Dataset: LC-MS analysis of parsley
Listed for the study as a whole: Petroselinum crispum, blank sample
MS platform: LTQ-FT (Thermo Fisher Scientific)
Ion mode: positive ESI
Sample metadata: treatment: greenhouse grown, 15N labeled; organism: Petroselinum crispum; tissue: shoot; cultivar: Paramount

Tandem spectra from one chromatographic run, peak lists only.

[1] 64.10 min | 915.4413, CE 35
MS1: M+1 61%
# mz	Abundance
879.3336	6.7
861.5412	4.1
795.2711	2.5
753.2939	100.0
735.2999	10.6
663.3926	10.2
631.2277	4.8

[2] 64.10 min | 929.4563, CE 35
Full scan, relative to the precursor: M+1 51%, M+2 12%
# mz	Abundance
913.2040	2.8
895.4615	5.8
877.3411	6.7
859.3070	2.1
793.2098	3.7
769.4117	100.0
768.4574	27.9
767.3533	8.0
751.3992	9.1
733.4033	2.0
679.3583	12.2
678.4308	3.1
647.3416	3.7
646.3292	3.5
645.2044	3.4

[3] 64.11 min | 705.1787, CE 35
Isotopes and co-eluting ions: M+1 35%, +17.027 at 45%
# mz	Abundance
692.5596	81.2
687.3745	89.9
673.3009	56.2
668.2412	93.4
661.4153	74.5
659.4955	35.2
651.1248	42.7
644.0692	38.6
642.8278	34.8
619.2808	52.2
617.5932	42.0
615.3923	44.3
599.2791	57.1
536.9915	45.2
531.2142	100.0
522.9319	35.8
504.6578	37.4
357.2956	41.5

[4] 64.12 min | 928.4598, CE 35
# mz	Abundance
892.4374	3.7
874.3458	5.4
790.3429	2.5
766.3348	100.0
748.3919	7.4
677.3464	4.7
676.3370	6.0
645.4324	3.3
644.3449	5.4

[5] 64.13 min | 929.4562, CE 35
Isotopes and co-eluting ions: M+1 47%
# mz	Abundance
913.3011	2.2
895.4199	9.0
877.4532	6.5
811.4525	2.3
793.4686	3.2
769.3890	100.0
768.5720	30.7
767.3525	9.8
751.4316	7.3
750.5549	2.4
679.3474	9.4
678.5071	4.0
647.3190	4.2
646.4139	2.6
645.3362	3.5

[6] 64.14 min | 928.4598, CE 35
# mz	Abundance
910.3614	2.3
892.3804	4.8
874.3674	4.0
856.4687	3.6
808.4684	2.5
790.4636	3.0
766.3746	100.0
748.3669	7.8
677.4856	5.5
676.2757	7.1
645.4462	2.4
644.5009	2.6
643.8443	2.0

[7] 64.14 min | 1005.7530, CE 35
# mz	Abundance
987.2996	100.0
985.8712	18.2
980.8250	11.0
973.5049	11.8
969.4661	25.0
956.0989	12.4
911.2235	5.7
895.5436	5.3
868.4886	6.0
857.1150	15.9
849.7582	6.6
843.1895	39.6
825.4568	20.0
713.0703	7.0
695.4163	24.5
663.4451	5.8
659.2791	12.7
427.4565	10.6

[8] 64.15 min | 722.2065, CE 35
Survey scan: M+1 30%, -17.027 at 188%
# mz	Abundance
703.7044	70.8
702.9407	53.2
693.3574	34.3
689.4213	64.4
677.4172	38.5
652.8476	43.2
621.6246	49.4
587.7706	33.0
575.1410	64.9
558.7143	36.0
541.4745	35.3
540.8737	100.0
506.3729	32.6
459.9314	88.3
426.4023	73.8
394.8946	55.8
347.0782	35.5
266.8176	34.2

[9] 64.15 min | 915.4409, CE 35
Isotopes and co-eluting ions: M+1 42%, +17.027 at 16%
# mz	Abundance
880.4366	4.8
862.3741	5.5
754.4156	100.0
753.4077	23.3
736.4015	9.7
735.4329	4.2
664.4302	6.7
632.4420	3.3
631.4440	2.8

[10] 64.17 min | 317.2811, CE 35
# mz	Abundance
299.2271	100.0
281.2704	69.4
263.2602	7.8
251.2998	4.9
245.2691	2.8
136.9611	2.3

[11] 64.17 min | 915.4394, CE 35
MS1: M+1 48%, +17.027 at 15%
# mz	Abundance
898.2547	4.3
880.3647	7.5
862.5162	5.5
754.3454	100.0
753.4872	27.1
736.4019	9.8
735.2183	3.2
718.3571	2.0
664.3388	8.2
663.5469	3.1
632.4671	4.8

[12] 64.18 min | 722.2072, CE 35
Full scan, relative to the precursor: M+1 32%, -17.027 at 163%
# mz	Abundance
704.5495	44.5
703.2868	46.3
689.3956	20.3
678.1687	20.6
664.6997	23.4
640.8719	25.1
588.2524	21.8
587.1298	28.1
579.4556	59.0
560.2897	21.5
541.0569	100.0
520.6689	27.0
488.6968	31.0
409.1707	28.8
371.3123	23.7
317.0859	99.9
272.2767	34.1
228.9660	32.8
